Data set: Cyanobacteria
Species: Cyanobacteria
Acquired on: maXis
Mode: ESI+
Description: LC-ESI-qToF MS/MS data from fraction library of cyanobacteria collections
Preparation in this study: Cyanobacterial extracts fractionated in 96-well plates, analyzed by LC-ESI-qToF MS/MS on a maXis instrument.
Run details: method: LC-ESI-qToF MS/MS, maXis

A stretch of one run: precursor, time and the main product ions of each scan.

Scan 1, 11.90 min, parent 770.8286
145.9610 10
158.9637 47
184.8891 9
226.9511 100
227.9551 9
228.9551 15
253.1785 9
265.9583 14
359.2256 11
362.9259 40
430.9159 27
431.9115 15
437.1977 10
439.1601 10
469.9283 15
498.8966 47
566.8833 54
567.8796 11
613.3346 10
634.8695 20
639.4156 9
766.5262 10

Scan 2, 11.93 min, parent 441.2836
129.9931 26
144.0724 22
162.0757 22
186.0874 19
212.9753 24
226.9510 19
265.9597 32
270.9819 20
287.3093 21
304.9695 29
315.1635 21
371.1599 47
380.9416 22
406.2175 20
431.9288 20
436.7595 20
438.2457 100
438.4559 24
438.5023 48
439.2444 34
439.3116 33
439.5054 40

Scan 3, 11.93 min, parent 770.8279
109.0785 6
158.9632 40
171.0683 8
209.0433 7
226.9505 100
227.9553 8
228.9674 7
245.2421 7
258.1049 9
362.9236 30
430.9126 33
435.9464 7
498.8981 36
566.8887 38
567.8941 14
634.8799 16
636.8851 11
702.8642 12
703.8733 9
730.4240 7
767.4269 7
767.6166 7

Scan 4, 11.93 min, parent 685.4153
111.1000 7
150.1324 7
158.9815 6
225.0461 7
226.9505 14
265.9597 8
294.9352 6
359.0261 6
379.9167 7
401.9924 6
410.1946 6
419.2740 7
420.8772 6
430.9213 15
447.8960 6
462.3794 6
494.5734 10
537.9255 6
599.0507 6
682.4048 7
683.4313 100
683.7185 6

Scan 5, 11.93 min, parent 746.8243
158.9619 2
226.9524 4
233.0786 1
248.9402 2
268.9576 1
309.2072 2
378.7072 1
430.9104 1
447.9170 2
570.2256 2
636.6713 2
653.3149 2
668.7502 2
677.0834 2
693.3495 3
709.3804 100
709.5018 2
710.3819 33
711.3748 10
743.4492 2
744.8263 3
744.9929 2

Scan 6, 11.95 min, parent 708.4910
226.9485 10
265.9597 6
361.1384 5
439.2015 32
440.2083 8
495.2650 100
496.2712 40
496.3487 5
497.2668 10
551.3288 51
552.3362 19
553.3293 8
607.3897 24
609.3951 5
639.4106 6
661.8165 5
663.4544 68
664.4537 34
665.4611 8
705.4391 7
705.5211 5
706.1377 7

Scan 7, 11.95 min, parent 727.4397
226.9512 5
252.8784 1
270.9761 1
320.8562 1
331.7519 2
420.8826 3
442.7227 1
447.2993 1
658.3035 1
659.3968 1
683.0857 1
684.4649 1
684.9441 1
685.2410 2
685.4366 100
685.5899 2
686.4387 51
687.4459 10
688.4461 3
724.4053 1
725.4355 2
725.7162 2

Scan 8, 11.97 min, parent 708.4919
226.9520 2
307.1143 2
327.0839 2
383.1411 6
384.1445 3
401.9398 3
439.2010 24
440.2069 6
495.2652 100
496.2676 39
497.2672 9
551.3276 59
552.3325 17
553.3336 5
607.3887 21
608.3978 9
609.3976 3
663.4518 62
663.7770 2
664.4542 40
665.4650 9
666.4603 4

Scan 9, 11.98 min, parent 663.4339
158.9629 20
209.0432 8
226.9508 20
252.8749 11
362.9250 14
376.2130 6
383.1363 28
384.1399 9
430.9182 12
439.2003 33
440.2094 15
441.2089 6
495.2649 100
496.2687 32
525.3082 7
525.8257 7
551.3262 19
552.3365 16
553.3279 8
607.3796 42
608.3929 8
661.4683 9

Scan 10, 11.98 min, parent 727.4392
685.4348 100
686.4373 52
687.4409 14
688.4406 3

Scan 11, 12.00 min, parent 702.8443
90.9779 9
158.9629 68
159.9638 9
226.9513 71
252.9248 13
282.7440 21
362.9241 40
383.1347 18
430.3944 10
430.9139 99
430.9809 9
431.9083 11
432.9176 15
439.2039 36
495.2623 100
495.8342 9
498.8981 18
551.3257 54
566.8831 36
607.3882 18
634.8724 24
663.4518 78

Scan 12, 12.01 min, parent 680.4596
158.9660 5
226.9507 7
294.9413 5
335.2689 4
384.1561 9
391.2141 5
439.1997 33
440.1956 8
441.2098 5
495.2638 98
496.2690 25
497.2737 6
551.3254 34
552.3262 16
607.3905 11
613.3388 10
663.4487 100
663.5868 5
664.4545 46
665.4525 8
677.5049 5
678.4582 6

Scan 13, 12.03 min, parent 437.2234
129.9904 56
163.9868 62
184.8989 68
188.9848 83
246.1033 67
252.8876 78
278.0987 60
287.1428 56
301.1646 63
301.2169 68
302.1745 63
304.9800 71
305.1469 56
320.8613 67
320.9968 67
326.0338 70
367.1423 79
389.7325 76
408.4230 56
434.2361 100
434.2873 71
435.2712 71

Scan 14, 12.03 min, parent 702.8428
147.1201 11
158.9655 62
197.9709 12
226.9508 96
292.9630 10
294.9376 20
345.1598 10
362.9285 47
430.9124 98
439.2039 24
495.2668 100
498.9037 25
534.2667 12
551.3284 78
566.8867 17
607.3851 18
634.8829 29
639.4029 10
663.4506 88
664.4595 12
699.4492 12
700.4690 11

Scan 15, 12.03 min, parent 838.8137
158.9629 8
165.0923 5
173.0785 100
174.0833 22
174.1566 5
176.1480 6
226.9513 76
265.9635 8
362.9249 9
363.9243 6
430.9189 18
469.9644 6
498.9031 6
504.6697 5
507.3004 11
507.8179 5
566.8887 27
605.8925 7
702.8572 16
770.8491 10
771.4787 13
772.4817 6

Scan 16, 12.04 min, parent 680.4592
158.9684 10
226.9526 6
363.1739 7
383.1398 6
439.2019 26
440.2071 5
495.2644 74
496.2684 22
497.2813 8
551.3260 38
552.3311 15
553.3249 9
607.3876 17
608.3828 10
613.3470 8
663.4515 100
664.4550 35
665.4562 9
666.4596 6
677.4164 7
677.4722 7
678.4728 10

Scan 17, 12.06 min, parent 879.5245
150.0244 3
213.1037 4
213.1417 6
215.1245 6
216.1301 3
216.9416 3
217.1050 100
218.1079 15
226.9481 18
243.9447 3
265.9619 7
300.9710 3
362.9308 3
431.9174 3
453.3898 3
469.9201 5
545.5242 3
605.8984 4
622.0529 3
741.8762 5
809.8520 3
833.8542 3

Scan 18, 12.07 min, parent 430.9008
63.8996 3
158.9641 15
165.0874 3
191.1831 3
219.1015 3
226.8854 3
226.9525 100
227.9542 3
230.0141 3
250.0095 3
255.2324 3
293.1985 3
307.1184 3
362.9243 3
364.0791 3
415.2479 5
428.2572 3
428.3671 3
429.1817 4
429.2254 6
429.2728 5
429.3198 19

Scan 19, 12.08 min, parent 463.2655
90.9764 19
136.1109 18
158.9617 16
159.9670 17
189.0863 32
190.9053 15
214.2527 22
226.9487 100
270.2817 20
275.1711 25
309.1063 15
339.1996 15
367.1885 21
389.2106 15
393.2095 30
393.3051 18
407.2298 16
419.3113 19
458.0506 16
460.3170 25
461.1997 15
461.2809 18

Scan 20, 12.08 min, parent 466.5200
129.9865 22
137.1089 32
158.9592 50
197.9655 28
198.2204 33
214.2586 35
221.0739 36
226.9557 67
265.2044 39
265.9646 100
284.8039 31
329.0060 35
362.9348 26
379.1380 29
432.9211 39
463.2849 88
463.7796 80
464.1830 35
464.2775 98
464.4771 36
464.5157 36

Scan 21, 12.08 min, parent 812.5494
61.9905 12
147.0938 12
150.1285 100
150.1655 15
151.1268 24
217.1115 12
226.9539 24
265.9619 27
275.1429 12
314.9637 12
362.9377 19
430.9170 16
469.9295 15
537.9092 16
586.0720 13
605.9236 13
623.5276 18
673.8893 25
743.9081 12
744.2176 14
809.5683 17
810.7465 12

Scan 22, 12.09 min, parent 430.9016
90.9749 5
132.0087 5
149.0942 5
158.9637 16
159.9642 6
161.0232 5
213.8621 5
221.1386 5
226.9498 100
227.1189 4
227.9513 4
265.9655 4
294.9343 5
362.1858 7
362.9246 15
363.1865 6
375.2061 5
415.2584 7
428.2592 4
428.7330 5
429.1749 7
429.3166 18

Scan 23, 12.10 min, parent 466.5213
95.0532 16
111.1167 16
122.0944 16
127.1512 15
182.0423 22
184.8892 15
189.0586 15
226.9506 50
242.2435 17
265.9576 100
265.9953 24
287.1494 20
328.0601 22
329.2436 15
383.1668 21
462.2466 22
463.2314 18
463.2758 68
463.2920 43
463.7813 18
464.2129 16
464.2877 40

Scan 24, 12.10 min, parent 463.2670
120.9884 31
158.9641 59
171.0656 36
178.8979 29
188.0310 27
217.1287 28
226.9532 85
238.1224 36
255.9351 29
256.9597 32
275.1820 32
296.9691 27
305.1537 28
315.1079 29
383.2369 38
393.2079 100
394.2013 28
415.2449 27
431.7385 29
454.3766 33
461.1591 28
461.2614 46

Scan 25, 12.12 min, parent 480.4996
158.1542 19
158.9688 20
185.8701 25
213.1843 20
228.2291 28
242.2836 25
256.2616 100
257.2715 27
309.9915 19
333.7187 19
415.1797 20
433.2962 20
441.3014 64
442.3011 34
476.1629 22
477.2691 26
477.3159 26
478.1870 26
478.2324 21
478.2709 25
478.2778 28
478.4994 29

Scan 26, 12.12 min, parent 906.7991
158.9633 14
226.9506 100
227.9534 15
265.9678 18
299.0579 8
331.2653 9
362.9286 32
364.9194 8
430.9158 19
437.1562 8
461.0558 8
494.5670 10
498.8948 16
619.6406 8
634.8708 13
702.8663 14
770.8483 13
838.8363 9
903.5566 12
903.6264 11
903.7564 9
904.5542 33

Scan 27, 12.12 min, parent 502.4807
109.0659 28
142.0583 47
149.1354 30
226.9512 85
227.9524 41
232.9235 27
293.2693 31
300.9920 35
334.1261 28
369.7780 27
388.8602 26
399.2365 30
433.0005 28
437.2323 65
438.2406 44
457.2702 27
468.8124 28
478.2891 39
500.2888 31
500.3813 29
500.5143 100
500.8043 32

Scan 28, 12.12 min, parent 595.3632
158.9636 39
184.8945 39
200.1019 42
226.9469 92
227.9534 33
254.2897 35
256.9612 39
272.2511 35
284.9039 42
287.1559 34
294.9310 36
325.0554 35
362.9221 33
430.9171 44
458.9444 43
521.5894 39
525.2863 100
538.5831 59
592.5208 34
592.6390 33
593.2525 38
593.4049 34

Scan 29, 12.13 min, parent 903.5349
90.9781 9
158.9638 13
226.9503 100
227.9594 11
242.9780 8
245.0968 9
265.9659 11
294.9393 10
295.9784 8
362.9243 36
363.9361 11
430.9110 18
474.9303 8
507.3240 9
515.2313 8
566.8845 22
630.7734 9
634.8687 32
702.8562 24
702.9226 12
770.8442 31
882.7816 9

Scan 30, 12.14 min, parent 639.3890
129.0549 63
226.9507 100
227.9598 48
261.1348 90
281.2543 54
284.2698 45
304.9906 46
308.9031 47
336.9199 45
363.9307 48
399.2161 47
429.2405 48
430.9163 70
469.9283 46
551.3405 60
553.2863 52
566.8835 56
569.3077 65
572.9385 47
573.1625 54
637.3533 48
637.4285 94
